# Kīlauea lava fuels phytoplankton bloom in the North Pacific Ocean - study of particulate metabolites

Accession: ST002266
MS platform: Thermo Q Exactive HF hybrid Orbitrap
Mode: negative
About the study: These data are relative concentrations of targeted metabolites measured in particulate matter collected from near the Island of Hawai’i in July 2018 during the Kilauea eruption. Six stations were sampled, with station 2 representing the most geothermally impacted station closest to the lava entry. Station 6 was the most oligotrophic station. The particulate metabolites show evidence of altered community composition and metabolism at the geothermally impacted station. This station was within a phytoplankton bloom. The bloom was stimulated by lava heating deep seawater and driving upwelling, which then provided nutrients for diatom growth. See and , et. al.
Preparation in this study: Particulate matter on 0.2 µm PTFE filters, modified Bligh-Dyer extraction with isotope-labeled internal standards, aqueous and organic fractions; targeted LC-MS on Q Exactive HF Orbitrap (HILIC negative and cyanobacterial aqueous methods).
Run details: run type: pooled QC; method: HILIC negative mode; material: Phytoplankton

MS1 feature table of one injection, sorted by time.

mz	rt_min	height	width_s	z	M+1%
199.1700	19.22	7.3e4	6	-	-
125.8991	19.24	2.9e5	45	-	-
117.0182	19.24	7.5e4	5	-	-
107.0241	19.25	7.5e4	7	-	-
134.0352	19.25	6.6e4	7	-	-
149.9619	19.27	1.6e5	215	-	-
63.9996	19.27	9.3e4	11	-	-
60.9567	19.28	2.2e5	28	-	-
61.0268	19.28	2.0e5	14	-	-
61.0361	19.30	1.4e5	15	-	-
227.7021	19.30	9.8e4	6	-	-
250.9225	19.33	8.0e4	6	-	-
125.8991	19.34	2.6e5	28	-	-
214.0800	19.34	1.9e5	26	-	-
157.1227	19.36	2.5e5	411	-	-
60.9668	19.36	1.2e5	11	-	-
87.0076	19.36	7.7e4	20	-	-
129.0548	19.36	7.5e4	8	-	-
171.1385	19.36	6.0e4	10	-	-
218.9698	19.39	9.6e4	25	-	-
134.9875	19.39	5.2e4	5	-	-
348.8701	19.40	2.1e5	195	-	-
139.9373	19.40	6.2e4	6	-	-
312.8974	19.42	7.8e4	6	-	-
60.9569	19.43	1.9e5	5	-	-
311.3985	19.45	7.6e4	8	-	-
161.9794	19.45	6.5e4	5	-	-
91.0290	19.46	3.0e5	5	-	-
132.0558	19.46	2.6e5	6	-	-
122.0350	19.46	2.3e5	6	-	-
148.0509	19.46	2.2e5	7	-	-
105.0447	19.46	1.4e5	8	-	-
86.0236	19.46	1.2e5	8	-	-
250.9225	19.46	9.0e4	6	-	-
61.0270	19.48	1.8e5	11	-	-
118.0401	19.48	1.6e5	5	-	-
120.0557	19.48	1.4e5	8	-	-
164.9388	19.48	1.1e5	19	-	-
264.9432	19.48	9.7e4	18	-	-
212.8346	19.48	8.4e4	20	-	-
